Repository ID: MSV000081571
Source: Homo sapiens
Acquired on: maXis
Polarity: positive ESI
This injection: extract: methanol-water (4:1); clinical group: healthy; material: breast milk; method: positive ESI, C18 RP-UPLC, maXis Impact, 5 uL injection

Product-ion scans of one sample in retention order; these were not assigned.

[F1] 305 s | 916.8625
226.1180/999,354.1756/266,227.1185/205,110.0698/170,507.2263/163,903.2435/158,115.0871/158,211.1403/156,228.1305/156,183.1455/145,
327.1649/141,640.3735/134,261.1275/127,233.1238/124,197.1287/122,729.4024/120,356.1943/103,580.2936/103,904.4875/101,622.0165/101,
282.1777/100,377.2390/99,808.1955/99,509.3206/98,426.2694/97,552.3252/97,440.2535/96,812.4669/96

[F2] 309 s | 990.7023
226.1188/999,211.1421/357,183.1483/292,436.2558/240,354.1737/235,129.1005/188,169.1317/184,753.4446/179,233.1266/174,598.3072/170,
198.1195/168,624.3755/168,511.2864/164,227.1117/160,323.1653/159,242.1468/147,711.3895/143,327.1720/137,309.1613/136,726.3579/134,
955.7947/132,512.2958/131,437.2566/129,817.4306/128,533.3172/127,201.1147/126,640.3640/125,697.3672/125

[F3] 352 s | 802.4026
337.2728/999,338.2747/220,220.0362/153,556.2974/93,221.0344/68,557.3122/65,268.0602/62,339.2760/60,286.0689/56,188.0913/46,
586.3161/40,431.1217/34,466.1356/34,196.9805/33,415.9282/32,583.9619/31,767.3804/31

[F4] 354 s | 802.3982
337.2712/999,220.0344/295,338.2744/196,556.3051/180,137.1309/133,557.2991/97,406.9369/91,486.9681/83,98.0301/74,315.0301/73,
221.0407/68,479.2909/65,653.0769/65,124.0809/64,604.0358/63,528.9073/62,163.0631/62,740.5723/62,431.1078/60,709.4078/55,
738.9302/55,437.1866/54,209.0344/53,268.0639/53,551.7897/53,339.1572/51,604.3367/51,597.9653/51

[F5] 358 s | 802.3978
337.2739/999,556.3017/893,557.3049/345,338.2794/341,220.0372/263,152.0685/235,170.0825/173,538.2886/168,188.0896/132,766.3910/116,
539.3038/110,122.0607/96,140.0726/96,460.2875/93,586.3052/91,350.1466/77,558.3038/76,604.3242/69,206.1031/68,568.3046/68,
784.3701/62,230.1155/60,654.8184/60,294.0748/58,749.3824/54,115.0352/53,417.2369/53,133.0524/52

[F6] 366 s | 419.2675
265.1324/999,247.1203/551,229.1086/192,211.1007/175,283.1430/109,266.1351/87,248.1232/85,419.2691/34

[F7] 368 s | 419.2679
265.1324/999,247.1212/604,211.1022/212,229.1116/207,283.1417/111,248.1255/102,266.1340/97,247.0850/49,272.0382/49,401.2513/43,
267.1334/42,105.0402/40,168.9942/37,177.0322/34,230.1110/34,133.0648/32

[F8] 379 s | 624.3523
622.0296/999,337.2724/152,540.0051/133,558.0192/64,570.3170/63,475.9936/45,455.9870/38,136.0777/38,331.9533/34,477.9915/33,
393.9750/31

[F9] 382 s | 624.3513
622.0293/999,540.0072/125,477.9860/50,475.9926/44,455.9940/41,558.0140/40,541.0101/33

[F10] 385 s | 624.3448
622.0275/999,540.0071/129,477.9855/57,455.9885/46,558.0121/42,393.9715/38

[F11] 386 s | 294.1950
275.1512/999,167.0219/513,149.0100/337,131.0010/233,223.0500/194,239.1327/155,276.1580/153,257.1415/133,257.2120/76,258.1463/74,
185.0316/68,119.0051/57,224.0496/56,203.1050/56,145.0490/54,259.9616/54,141.0196/51,179.1047/50,263.7205/50,100.9963/49,
151.0188/49,103.0557/48,173.0508/47,234.1067/44,273.1544/43,182.1096/42,247.1169/42,123.0429/41

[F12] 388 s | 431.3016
223.0479/999,331.1805/627,275.1527/606,349.1880/606,167.0218/576,131.0006/335,293.1665/328,112.0291/249,294.1917/227,257.1452/205,
149.0113/191,239.1285/152,203.1104/141,183.1718/139,257.2082/105,185.0338/87,279.1404/81,294.6982/79,332.1759/74,276.1565/73,
258.1435/70,224.0525/68,295.1958/56,135.1190/49,155.0692/48,241.0685/48,195.0868/47,314.3221/47

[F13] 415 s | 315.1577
275.1521/999,293.1615/342,239.1308/280,257.1450/280,276.1575/130,277.1879/110,116.9731/93,240.1353/93,273.1170/86,309.1336/81,
149.0559/75,253.0852/70,291.1269/64,269.0927/62,311.1791/56,219.1734/54,135.0009/53,312.1722/50,91.0525/48,147.0000/48,
258.1496/46,175.0336/45,105.0338/44,286.1455/43,293.1156/42,97.0668/41,149.0156/41,189.0107/41

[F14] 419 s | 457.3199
275.1530/999,293.1630/477,239.1302/206,257.1414/200,276.1561/130,277.1857/94,258.1458/63,311.1734/62,294.1652/58

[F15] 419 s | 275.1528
275.1535/999,257.1419/291,239.1338/187,165.0048/32,147.0201/29,258.1389/29,240.1387/25,221.0746/21,149.0249/20,134.0198/19,
253.1029/19,273.1576/19,175.0282/19,257.2816/19,223.1000/17,190.0680/17,195.0925/16

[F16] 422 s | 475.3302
275.1532/999,293.1630/307,257.1416/164,276.1596/149,239.1285/92,291.1273/69,294.1702/60,475.3372/57,318.9988/36,258.1567/35,
177.0298/35,240.1314/34,297.1480/33,311.1758/33,167.0210/32,173.1005/32,193.0792/31,209.9732/31,293.1058/31

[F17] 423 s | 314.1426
275.1540/999,293.1637/512,257.1415/249,239.1338/197,149.0616/168,311.1714/140,258.1479/113,276.1527/106,291.1256/101,174.9899/100,
269.0899/97,273.1147/85,148.9892/81,182.9944/78,245.1550/73,196.1193/71,152.9980/70,189.0016/67,143.9707/65,221.0414/65,
134.9915/63,224.1550/55,166.0865/54,251.1083/53,129.9613/51,119.0861/50,256.1161/48

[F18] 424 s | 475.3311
275.1521/999,293.1605/350,257.1425/315,239.1330/189,276.1565/128,294.1750/50,307.1545/49,240.1426/46,475.3249/45,457.3300/44,
222.9566/44,277.1753/42,373.2259/42,341.2208/39,359.1065/39,247.0168/37,353.9240/37,289.1490/36,191.8903/35,278.9818/33,
293.1129/33,311.1700/32,288.9885/31

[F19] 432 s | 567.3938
303.1848/999,567.3917/360,301.1665/351,283.1546/288,285.1712/260,267.1633/213,321.1942/204,265.1481/164,304.1865/130,359.2155/107,
341.2032/106,325.2296/99,264.2638/97,427.2393/69,295.1624/62,264.1447/59,360.2139/59,396.2020/50,297.2184/46,477.2222/46,
185.0847/46,172.0839/45,245.0628/42,340.2051/42,194.9567/42,304.1242/41

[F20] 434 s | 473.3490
303.1847/999,359.2107/910,223.0496/893,217.1266/680,377.2207/570,322.2258/530,131.0023/370,285.1715/362,167.0226/330,112.0279/249,
149.0128/246,322.7281/240,267.1653/239,304.1891/179,360.2130/151,285.2447/140,226.1318/124,321.1938/124,378.2252/122,171.0173/67,
379.2251/63,211.2057/63,361.2093/61,305.1908/58,205.0391/55,218.1321/55,323.2264/53,341.1983/49

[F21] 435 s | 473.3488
303.1840/999,223.0493/550,359.2093/371,377.2226/365,322.2227/330,217.1272/282,167.0237/217,267.1646/191,149.0135/153,304.1857/140,
285.1755/133,131.0012/126,321.1950/122,285.2410/114,112.0294/112,473.3420/109,322.7271/76,360.2184/64,341.1999/55,211.2088/52,
226.1284/45,268.1682/44,137.1314/42,378.2205/38,323.2223/37,286.1801/36,208.1257/36,325.1915/35

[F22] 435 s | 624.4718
325.2340/999,622.0282/801,322.2256/166,540.0067/90,217.1282/85,326.2385/70,322.7281/57,303.1860/44,477.9870/44,359.2084/43,
223.0478/39,377.2204/39

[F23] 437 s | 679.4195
303.1852/999,359.2113/447,341.1988/263,285.1750/247,569.4122/233,377.2190/214,321.1914/208,375.2473/174,570.4141/129,267.1622/128,
377.1786/126,551.4081/125,395.1870/114,587.4197/98,304.1835/95,360.2119/94,286.1776/74,413.2015/62,329.2108/55,303.0882/54,
339.2344/53,167.0264/46,588.4361/46,375.0875/40,322.1975/39,571.4224/39,304.6944/37,550.0018/35

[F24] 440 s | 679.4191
303.1837/999,359.2125/451,341.2019/324,321.1966/216,569.4110/207,285.1730/195,377.2225/181,267.1625/134,315.1697/114,184.0757/107,
360.2133/103,339.2025/84,375.2523/72,377.1732/66,304.1868/62,551.4026/59,570.4244/52,325.2333/43,346.8799/42,552.3946/41,
319.1530/40,587.4562/40,395.1858/40,341.6996/39,286.1696/38,622.0232/38,244.1099/37,378.2258/37

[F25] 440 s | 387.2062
303.1839/999,285.1746/247,321.1968/190,267.1680/92,304.1923/83,191.0340/80,147.0908/73,237.0013/66,322.1958/63,286.1790/62,
385.2936/61,265.1508/60,265.0205/59,225.0381/58,257.0951/58,305.1888/56,202.0580/52,169.0349/52,241.1112/51,235.0019/50,
270.1474/49,359.2081/46,184.9929/43,248.0270/43,174.0121/42

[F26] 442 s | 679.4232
303.1861/999,359.2159/357,315.1638/302,304.1861/271,377.1792/229,267.1591/196,569.4043/180,360.2145/175,322.1938/173,342.2016/169,
321.1983/150,333.1699/144,285.1710/131,377.2220/115,341.1972/114,551.4060/88,592.7126/85,130.9956/81,491.7802/80,316.1717/80,
288.1012/76,184.0769/75,385.2375/72,171.9976/72,395.1839/71,283.1426/68,356.2116/67,304.2386/66

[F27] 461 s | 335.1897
335.1890/999,317.1790/802,189.0075/221,174.9923/199,333.1486/178,149.0105/169,318.1838/146,140.9808/134,169.0170/123,159.0134/116,
148.9884/110,165.0071/106,185.0117/105,170.9949/99,161.0179/98,153.0254/96,143.0003/91,177.0279/90,327.1003/89,197.0111/86,
283.1073/81,157.0140/80,245.1049/77,155.0386/76,183.0294/75,130.9986/75,241.0538/70,319.1846/68

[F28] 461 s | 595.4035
335.1899/999,317.1798/778,336.1931/162,318.1809/129,319.1847/32

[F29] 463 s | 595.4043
335.1902/999,317.1795/739,318.1832/261,336.1922/242,337.1958/39

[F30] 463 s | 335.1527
317.1795/999,318.1821/319,189.0045/252,157.0162/183,140.9837/181,149.0098/128,154.9976/126,146.9955/124,142.9982/121,166.9978/108,
329.1181/107,331.1359/102,281.1032/100,245.1023/99,185.0120/97,279.0784/88,126.9644/87,199.0092/86,179.0153/84,156.9875/83,
174.9892/83,142.9800/82,176.9893/82,112.9909/76,161.0199/76,165.0011/76,211.0024/76,179.0365/74

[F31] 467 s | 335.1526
317.1791/999,189.0066/175,318.1829/169,174.9896/168,140.9866/134,187.0023/127,333.1537/122,178.9802/102,152.9893/89,153.9927/79,
182.9916/79,185.0105/78,139.0079/70,223.0430/70,233.1177/66,151.0133/64,281.1010/61,95.0880/59,119.1138/59,126.9747/59,
198.9997/59,271.0959/59,319.1772/58,154.9957/58,271.1364/56,114.9870/55,176.0230/55,165.0591/55

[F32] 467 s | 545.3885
335.1897/999,317.1784/678,336.1913/168,318.1827/143,353.2044/71,230.9864/51,185.9499/37,319.1851/36,93.0785/35

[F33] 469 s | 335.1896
317.1783/999,335.1911/784,178.9800/173,153.9903/168,149.0618/148,198.0222/141,146.9960/137,171.0013/128,318.1820/126,169.0085/122,
148.9904/118,164.9935/107,333.1770/106,185.0105/105,187.0105/100,215.0216/97,155.0038/96,317.2624/96,199.0264/92,205.0466/89,
186.9962/87,167.0369/85,209.0039/85,149.0190/83,157.0171/82,165.0444/80,177.0228/76,319.1826/76

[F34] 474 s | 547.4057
329.2008/999,311.1906/893,293.1779/270,312.1945/164,330.2054/151

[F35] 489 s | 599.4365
337.2034/999,338.2054/268,355.2167/202,319.1907/192,339.2193/60,356.2199/39

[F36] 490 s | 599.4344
337.2065/999,355.2146/204,319.1955/185,338.2073/158,321.2274/34,360.2216/33,320.1965/31

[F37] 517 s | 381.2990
189.0060/999,174.9913/845,185.0129/710,203.0225/448,199.0247/376,191.0008/348,131.0003/326,170.9958/326,157.0151/309,171.0292/301,
142.9994/286,195.0689/261,163.0058/253,381.2989/250,167.0356/241,169.0298/236,140.9841/211,161.0095/208,165.0234/200,183.0453/188,
179.0328/172,151.0121/168,159.0128/166,185.0464/165,181.0541/164,172.9922/146,145.0155/142,153.0203/140

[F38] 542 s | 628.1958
355.0734/999,299.0631/563,223.0650/504,285.0115/467,356.0701/357,300.0631/308,225.0456/289,359.0312/229,281.0509/215,224.0655/186,
357.0705/182,429.0847/150,167.0545/122,269.0017/119,360.0283/107,361.0272/96,373.0899/96,371.1044/87,303.0209/86,283.0480/79,
301.0545/75,431.0931/69,207.0299/64,279.0119/64,286.0223/62,324.9839/61,358.0768/60,361.0847/57

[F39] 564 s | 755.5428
184.0728/999,505.3425/223,389.2508/219,233.1749/156,447.2911/146,117.0948/121,679.4742/117,363.2892/117,563.3668/108,737.5165/101,
313.2030/100,175.1286/97,367.3176/95,617.5117/95,621.4129/67,551.5128/66,154.1712/62,648.0740/61,149.1370/58,491.6897/58,
738.5232/57,393.2896/56,657.8810/56,562.3661/56,255.1557/53,495.4432/53,402.7511/53,320.1169/51

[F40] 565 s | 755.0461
184.0748/999,679.4566/257,447.2953/234,505.3313/220,117.0937/184,389.2483/174,175.1324/131,621.4202/127,362.2780/120,177.1627/115,
157.1247/114,563.3918/105,737.4918/95,137.1085/90,233.1859/89,363.2946/89,198.0468/85,448.2875/81,146.9824/73,503.3226/72,
313.2049/71,620.4216/69,177.1210/68,255.1573/68,622.4142/68,99.0769/67,186.0690/64,573.4830/62

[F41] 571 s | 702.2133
355.0712/999,184.0734/770,223.0650/533,356.0748/412,299.0622/397,359.0291/359,225.0425/264,285.0140/220,373.0814/175,303.0262/155,
297.0819/144,360.0303/135,429.0875/131,341.0242/129,281.0477/126,357.0716/125,224.0668/109,431.0909/107,371.1022/105,167.0578/101,
372.0997/92,430.0892/88,227.0308/87,267.0015/84,226.0461/69,301.0565/68,268.9937/67,698.9548/62

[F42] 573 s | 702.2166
355.0715/999,299.0621/584,359.0317/485,184.0746/470,356.0713/395,223.0648/375,225.0447/288,281.0506/281,429.0908/216,285.0095/162,
167.0551/155,371.1013/148,303.0224/141,360.0259/134,149.0474/127,286.0057/123,445.1247/118,430.0914/117,297.0848/117,361.0245/112,
224.0619/111,357.0634/110,300.0625/108,372.1074/106,339.2884/103,341.0186/97,373.0860/83,267.0023/81

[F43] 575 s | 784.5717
184.0735/999,175.1315/117,117.0914/100,563.3718/86,389.2553/85,737.5045/83,603.5324/74,331.2074/65,621.4082/64,233.1749/63,
505.3283/61,679.4560/50,234.1803/49,313.1908/47,622.4228/46,782.5554/46,601.5148/45,617.5115/43,719.4944/41,564.3839/40,
680.4687/36,98.9853/34,390.2807/33,448.3104/33,679.5311/32,562.3552/32,124.9979/31,645.4919/31

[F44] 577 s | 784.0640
184.0745/999,505.3369/132,125.0025/100,175.1331/93,447.3000/83,563.3804/80,146.9820/79,185.0769/73,506.3443/68,617.5153/63,
679.4579/59,737.5051/53,503.3263/44,331.2126/44,115.0742/44,389.2475/43,407.2967/43,313.1939/40,738.5057/39,117.0916/35,
618.5176/35,233.1776/34,599.5096/32,116.0955/31

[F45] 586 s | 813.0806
184.0739/999,447.2938/237,679.4630/192,175.1337/191,621.4164/191,506.3439/167,737.5050/152,795.5372/141,233.1786/109,448.2969/96,
796.5426/96,563.3796/94,251.1980/90,622.4277/86,331.2010/82,371.2456/78,117.0931/78,387.2324/74,160.9990/73,250.2012/68,
137.1017/67,738.7958/67,332.2111/65,291.2168/64,484.0879/63,732.5431/62,617.4927/57,554.0970/56

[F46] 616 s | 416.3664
151.0763/999,191.1066/249,416.3663/184,150.0692/171,152.0814/132,123.0832/73,177.0904/61,192.1089/51,165.0904/43,121.0625/41,
205.1193/40,164.0838/38,176.0840/38,149.0937/36,219.1445/34,122.0771/31

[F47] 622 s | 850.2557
355.0685/999,299.0627/502,429.0901/412,357.0669/300,371.0995/276,223.0641/238,356.0732/236,359.0298/232,445.1261/210,285.0156/199,
281.0520/170,373.0887/163,167.0557/142,149.0501/133,341.0248/104,266.9997/102,297.0819/98,300.0636/91,446.1242/80,358.0698/80,
301.0623/80,374.0744/80,360.0330/69,362.0292/65,344.9784/62,225.0595/60,431.0900/59,372.0994/53
